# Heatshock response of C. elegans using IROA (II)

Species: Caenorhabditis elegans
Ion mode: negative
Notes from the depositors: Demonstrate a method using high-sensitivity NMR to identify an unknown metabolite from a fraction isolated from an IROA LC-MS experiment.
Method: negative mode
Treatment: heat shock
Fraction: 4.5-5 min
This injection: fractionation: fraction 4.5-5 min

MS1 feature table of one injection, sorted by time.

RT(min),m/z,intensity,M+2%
2.51,132.048,5.9e5,-
2.51,257.992,5.7e5,-
2.51,264.009,3.4e5,-
2.51,131.045,2.7e5,-
2.51,325.979,2.4e5,-
2.51,117.010,1.6e5,-
2.51,136.872,1.6e5,-
2.51,227.959,1.6e5,-
2.51,185.993,1.4e5,-
2.51,295.946,1.1e5,-
2.51,331.996,1.1e5,-
2.51,200.036,1.0e5,-
2.51,273.964,9.2e4,-
2.51,213.012,5.6e4,-
2.51,399.984,4.9e4,-
2.51,115.921,3.4e4,-
2.51,217.865,2.4e4,-
2.53,160.061,2.1e5,-
2.53,170.833,1.3e5,-
2.53,166.081,1.0e5,-
2.53,172.829,6.9e4,-
2.53,161.064,5.3e4,-
2.53,228.048,4.1e4,-
2.53,172.098,3.3e4,-
2.53,156.978,2.7e4,-
2.53,164.895,2.7e4,-
2.53,165.074,2.1e4,-
2.53,124.885,2.1e4,-
2.55,160.841,2.3e5,-
2.55,250.978,2.0e5,-
2.55,162.839,2.0e5,-
2.55,74.024,1.8e5,-
2.55,71.014,1.5e5,-
2.55,316.961,9.3e4,-
2.55,251.981,7.3e4,-
2.55,164.836,6.5e4,-
2.55,165.078,6.2e4,-
2.55,282.915,5.5e4,-
2.55,72.017,4.8e4,-
2.55,171.027,3.0e4,-
2.55,174.828,2.6e4,-
2.57,186.000,5.2e5,-
2.57,183.994,4.5e5,-
2.57,135.031,4.2e5,-
2.57,140.048,4.2e5,-
2.57,244.961,3.9e5,-
2.57,184.997,2.6e5,-
2.57,126.881,2.6e5,-
2.57,248.974,2.4e5,-
2.57,215.004,1.9e5,-
2.57,312.948,1.7e5,-
2.57,247.971,1.6e5,-
2.57,254.991,1.5e5,-
2.57,139.044,1.4e5,-
2.57,272.959,1.3e5,-
2.57,245.964,1.2e5,-
2.57,136.034,1.2e5,-
2.57,253.988,9.7e4,-
2.57,172.962,9.5e4,-
2.57,260.933,9.1e4,-
2.57,276.973,8.9e4,-
2.57,334.930,8.0e4,-
2.57,246.967,7.6e4,-
2.57,73.020,7.3e4,-
2.57,313.951,6.0e4,-
2.57,266.942,5.9e4,-
2.57,315.958,5.8e4,-
2.57,264.946,5.4e4,-
2.57,176.975,4.9e4,-
2.57,340.945,4.9e4,-
2.57,275.969,4.5e4,-
2.57,173.045,4.2e4,-
2.57,252.985,4.2e4,-
2.57,174.968,2.9e4,-
2.57,104.044,2.7e4,-
2.57,131.028,2.7e4,-
2.57,153.055,2.3e4,-
2.59,168.999,1.3e5,-
2.59,126.019,2.8e4,-
2.59,330.923,2.7e4,-
2.59,144.991,2.1e4,-
2.61,212.999,3.0e4,-
2.63,113.000,9.7e4,-
2.63,100.986,2.7e4,-
2.63,112.954,2.2e4,-
2.63,196.884,2.2e4,-
2.65,304.913,6.5e5,-
2.65,126.979,5.6e5,-
2.65,384.934,1.3e5,-
2.65,446.904,1.2e5,-
2.65,420.905,7.9e4,-
2.65,174.933,6.9e4,-
2.65,218.945,6.8e4,-
2.65,345.900,6.7e4,-
2.65,205.936,6.3e4,-
2.65,128.053,5.5e4,-
2.65,514.891,5.0e4,-
2.65,252.902,4.5e4,-
2.65,172.929,3.5e4,-
2.65,322.913,3.4e4,-
2.65,294.914,3.4e4,-
2.65,160.940,2.5e4,-
2.65,476.858,2.4e4,-
2.67,196.940,5.5e4,-
2.67,192.970,3.5e4,-
2.67,139.040,2.8e4,-
2.67,213.112,2.7e4,-
2.67,141.030,2.7e4,-
2.67,161.925,2.6e4,-
2.67,144.923,2.6e4,-
2.67,286.969,2.3e4,-
2.67,566.835,2.2e4,-
2.67,85.030,2.1e4,-
2.67,77.015,2.0e4,-
2.69,102.957,5.0e5,-
2.69,288.119,4.7e5,-
2.69,170.870,4.0e5,-
2.69,298.153,2.7e5,-
2.69,289.122,2.5e5,-
2.69,299.156,2.3e5,-
2.69,297.149,1.9e5,-
2.69,310.101,1.6e5,-
2.69,134.875,1.3e5,-
2.69,138.906,1.3e5,-
2.69,296.146,9.9e4,-
2.69,225.897,9.3e4,-
2.69,311.104,7.3e4,-
2.69,320.134,7.3e4,-
2.69,295.142,6.5e4,-
2.69,155.977,6.2e4,-
2.69,147.939,6.1e4,-
2.69,321.138,6.0e4,-
2.69,188.893,5.7e4,-
2.69,319.131,5.4e4,-
2.69,178.904,4.9e4,-
2.69,294.139,4.5e4,-
2.69,134.914,3.1e4,-
2.69,140.986,2.9e4,-
2.69,217.865,2.6e4,-
2.69,100.980,2.3e4,-
2.71,180.899,6.2e5,-
2.71,178.864,1.0e5,-
2.71,200.919,5.6e4,-
2.71,207.918,5.5e4,-
2.71,190.891,4.3e4,-
2.71,158.928,3.8e4,-
2.71,197.889,3.6e4,-
2.71,227.894,3.4e4,-
2.71,373.904,3.1e4,-
2.71,247.923,2.7e4,-
2.71,332.868,2.5e4,-
2.71,142.946,2.0e4,-
2.73,182.896,2.0e5,-
2.73,128.878,1.6e5,-
2.73,180.862,1.2e5,-
2.73,310.856,4.4e4,-
2.73,488.892,3.7e4,-
2.73,222.961,3.4e4,-
2.73,242.930,2.1e4,-
2.75,112.982,1.1e5,-
2.75,249.963,4.8e4,-
2.75,316.873,4.6e4,-
2.75,379.920,3.9e4,-
2.75,264.881,3.8e4,-
2.75,104.928,3.7e4,-
2.75,194.924,3.1e4,-
2.75,439.887,2.8e4,-
2.75,556.880,2.4e4,-
2.77,316.947,3.7e5,-
2.77,259.933,3.9e4,-
2.77,259.908,2.7e4,-
2.77,228.798,2.4e4,-
2.77,302.898,2.4e4,-
2.77,127.003,2.3e4,-
2.77,244.939,2.0e4,-
2.79,294.884,4.4e4,-
2.79,138.871,3.6e4,-
2.79,434.870,3.3e4,-
2.79,190.936,3.1e4,-
2.79,155.034,2.9e4,-
2.79,112.940,2.3e4,-
2.79,185.118,2.2e4,-
2.81,112.971,6.0e4,-
2.81,368.889,5.8e4,-
2.81,250.964,2.6e4,-
2.81,475.858,2.2e4,-
2.81,254.916,2.1e4,-
2.83,326.902,4.3e5,-
2.83,414.888,9.7e4,-
2.83,456.860,9.5e4,-
2.83,303.912,7.6e4,-
2.83,191.928,7.5e4,-
2.83,156.929,5.0e4,-
2.83,524.847,4.6e4,-
2.83,305.916,4.2e4,-
2.83,443.829,3.9e4,-
2.83,472.832,3.7e4,-
2.83,84.009,2.7e4,-
2.83,186.939,2.5e4,-
2.83,275.905,2.3e4,-
